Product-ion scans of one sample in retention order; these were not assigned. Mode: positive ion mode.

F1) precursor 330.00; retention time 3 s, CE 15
mz,intensity
61.0452,986
66.0438,291
72.9458,379
87.8753,302
89.0327,266
112.9776,228
135.9713,430
148.8922,240
151.0210,999
186.1271,278
233.9368,228
248.0012,303
267.7318,367
274.2762,303
276.8483,266
285.8847,303
291.8318,266
311.8119,240

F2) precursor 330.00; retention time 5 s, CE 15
mz,intensity
66.9262,905
79.0924,562
90.0621,624
168.1206,593
171.9523,624
179.1335,562
181.8111,905
206.8062,593
207.8742,593
213.7941,624
216.1473,687
243.0423,593
280.8300,562
288.8507,999
293.7307,968
302.8527,718
308.7015,905
311.8832,687

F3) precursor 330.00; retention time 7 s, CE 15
mz,intensity
70.8825,778
87.0409,742
93.0073,759
104.8928,816
122.0868,759
141.0320,839
176.2209,917
185.8375,759
195.9429,920
207.2630,719
235.2726,879
243.8393,999
254.7586,759
284.8391,759
291.1415,799
292.9827,759
293.9000,719
323.7278,799

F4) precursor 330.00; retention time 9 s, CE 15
mz,intensity
69.9728,531
71.0795,499
96.0302,461
114.9608,612
132.9189,819
182.1472,487
190.8320,547
192.2201,589
225.1750,487
231.8758,701
244.9679,666
271.8277,897
271.9835,589
272.9270,768
293.8513,999
306.7242,512
307.8529,538
310.3203,563

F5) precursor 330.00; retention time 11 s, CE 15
mz,intensity
54.9398,441
67.0892,720
83.9039,563
85.9283,441
103.9790,418
146.0645,767
165.1165,418
167.9609,767
176.0260,418
188.0495,465
217.0468,418
224.0095,418
230.1574,441
251.0544,441
256.0945,441
270.8679,441
289.8004,441
311.8243,999

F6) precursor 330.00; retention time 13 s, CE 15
mz,intensity
54.9297,623
56.9251,796
64.0769,658
66.0424,674
67.9129,999
69.9825,658
101.0973,658
109.0305,658
118.8441,761
135.8413,646
181.9145,692
186.2071,658
236.7572,727
241.1962,658
290.9922,658
303.1359,623
310.9709,658
324.7791,692

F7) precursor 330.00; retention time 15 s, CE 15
mz,intensity
61.9573,579
87.8952,456
149.0524,400
165.9542,655
177.0525,599
185.1668,400
187.9174,439
200.0756,420
208.9540,420
210.2407,539
225.1115,619
234.2896,559
245.9026,440
250.8219,440
270.8433,999
285.8946,579
295.6849,480
320.1487,480

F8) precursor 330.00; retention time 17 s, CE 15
mz,intensity
67.0300,380
67.0422,380
69.8909,544
71.9387,400
72.9833,572
73.9457,380
77.9157,599
82.0612,559
95.9263,380
162.1388,400
176.1129,440
180.8666,460
190.9599,440
198.8818,579
208.8626,999
248.8210,380
279.9912,400
308.0916,380

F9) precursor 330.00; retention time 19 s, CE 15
mz,intensity
64.0924,605
79.9178,603
90.9061,636
92.8574,908
106.0260,636
135.9126,605
138.8551,939
142.9895,666
152.9702,575
155.0945,575
209.9667,726
226.8612,666
226.9565,575
253.8832,575
271.8500,999
288.8245,696
316.2934,575
321.7289,848

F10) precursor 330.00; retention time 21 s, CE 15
mz,intensity
51.9551,612
61.8896,677
73.0798,580
77.0330,576
129.8788,568
180.8575,612
180.8760,999
194.9037,838
196.8146,741
228.8855,644
249.7562,580
251.3065,741
259.2145,644
267.2137,709
267.2422,967
286.2915,612
292.1904,612
304.1340,677

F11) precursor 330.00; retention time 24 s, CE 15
mz,intensity
57.9998,487
73.9874,741
84.0777,487
88.9091,768
88.9742,512
97.0693,487
103.9571,487
125.1245,871
175.0235,538
186.0529,495
190.9886,512
198.7615,563
222.9547,538
249.0506,512
273.8721,743
278.9936,819
285.8921,999
290.7200,768

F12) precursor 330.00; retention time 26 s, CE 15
mz,intensity
65.9287,722
75.8932,475
99.9572,749
108.0096,475
127.9363,510
191.8837,499
220.9354,500
223.9495,824
240.8552,749
252.8499,475
263.8969,849
267.8510,575
270.8159,575
289.8381,524
296.9275,599
311.8350,999
312.8514,774
323.0557,724

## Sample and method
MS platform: Waters SYNAPT G2-S
